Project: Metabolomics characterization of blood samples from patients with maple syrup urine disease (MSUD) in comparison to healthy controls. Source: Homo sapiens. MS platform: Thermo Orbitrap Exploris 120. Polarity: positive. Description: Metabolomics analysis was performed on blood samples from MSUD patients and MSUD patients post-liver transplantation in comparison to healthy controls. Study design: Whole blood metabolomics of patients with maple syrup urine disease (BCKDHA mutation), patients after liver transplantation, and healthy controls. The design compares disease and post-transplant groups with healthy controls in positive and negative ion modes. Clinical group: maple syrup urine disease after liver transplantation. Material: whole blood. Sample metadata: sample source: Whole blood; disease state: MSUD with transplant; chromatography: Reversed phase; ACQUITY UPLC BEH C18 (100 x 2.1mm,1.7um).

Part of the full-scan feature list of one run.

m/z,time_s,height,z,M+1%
804.5759,217,4.0e5,-,-
594.4136,217,3.5e5,-,-
754.5025,217,3.3e5,-,-
826.5576,217,3.0e5,-,-
717.5909,217,3.0e5,-,-
608.4290,217,2.7e5,-,-
746.5329,217,2.7e5,-,-
794.4955,217,2.6e5,-,-
880.5698,217,2.3e5,-,-
714.5077,217,2.2e5,-,-
882.5855,217,1.9e5,-,-
744.5900,217,1.8e5,-,-
774.5650,217,1.7e6,1,48
530.3243,217,1.6e6,1,25
806.5541,217,1.6e6,-,-
814.5598,217,1.6e6,1,46
814.5237,217,1.5e6,1,36
848.5652,217,1.4e6,1,48
850.5803,217,1.4e6,1,53
806.5700,217,1.4e6,1,60
725.5575,217,1.4e6,1,41
464.3136,217,1.4e6,-,-
856.5685,217,1.4e6,-,-
788.5075,217,1.3e6,1,43
846.5486,217,1.2e6,1,41
834.5496,217,1.2e6,1,40
440.3137,217,1.2e6,-,-
864.5594,217,1.2e6,1,48
504.3069,217,1.1e6,-,-
84.2861,217,1.1e6,-,-
772.5127,217,1.1e6,1,53
729.5912,217,1.1e6,1,62
832.5338,217,1.1e6,1,56
650.4397,217,1.1e6,1,35
510.3557,217,1.1e6,1,40
798.5282,217,1.1e6,1,42
806.5186,217,1.1e6,1,39
828.5357,217,1.1e6,1,50
732.5549,217,1.1e6,1,52
854.5527,217,1.1e6,1,49
800.5808,217,9.7e5,1,45
811.6693,217,9.6e5,1,55
89.8417,217,9.2e5,-,-
818.5546,217,9.1e5,-,-
872.5638,217,9.0e5,1,50
858.5847,217,8.9e5,1,60
776.5815,217,8.8e5,1,39
818.5906,217,8.3e5,1,37
723.5418,217,8.1e5,1,38
768.5903,217,8.1e5,1,42
824.5637,217,7.9e5,-,-
678.4710,217,7.9e5,1,40
792.5397,217,7.5e5,1,42
870.5481,217,7.4e5,1,59
592.3977,217,6.9e5,-,-
731.6074,217,6.8e5,-,-
796.5473,217,6.8e5,1,55
850.5448,217,6.8e5,-,-
750.5452,217,6.6e5,1,41
697.5261,217,6.5e5,1,44
504.3428,217,6.5e5,-,-
608.3929,217,6.5e5,-,-
798.5646,217,6.3e5,1,54
848.5311,217,6.2e5,-,-
730.5388,217,6.2e5,-,-
838.5220,217,6.2e5,1,35
776.5440,217,6.2e5,-,-
804.5025,217,6.1e5,-,-
886.5430,217,6.1e5,1,57
838.5583,217,6.0e5,1,72
488.3113,217,5.7e5,-,-
580.3614,217,5.7e5,-,-
802.5966,217,5.6e5,1,61
843.6591,217,5.6e5,-,-
785.6532,217,5.5e5,1,48
874.5807,217,5.5e5,-,-
827.6648,217,5.4e5,-,-
78.1755,217,5.3e5,-,-
812.5067,217,5.1e5,-,-
840.5748,217,5.1e5,1,45
84.3976,217,5.0e5,-,-
622.4087,217,5.0e5,-,-
647.5128,217,5.0e5,-,-
822.5143,217,5.0e5,-,-
794.6070,217,4.9e5,1,60
478.3106,217,4.9e5,-,-
860.6020,217,4.9e5,1,42
694.4659,217,4.8e5,-,-
844.5326,217,4.7e5,-,-
770.4950,217,4.6e5,-,-
664.4555,217,4.5e5,-,-
844.5701,217,4.5e5,-,-
742.5745,217,4.5e5,-,-
813.6855,217,4.5e5,1,61
460.2800,217,4.5e5,-,-
829.6807,217,4.4e5,-,-
890.5763,217,4.3e5,-,-
802.5607,217,4.2e5,-,-
734.5708,217,4.2e5,-,-
868.5309,217,4.1e5,-,-
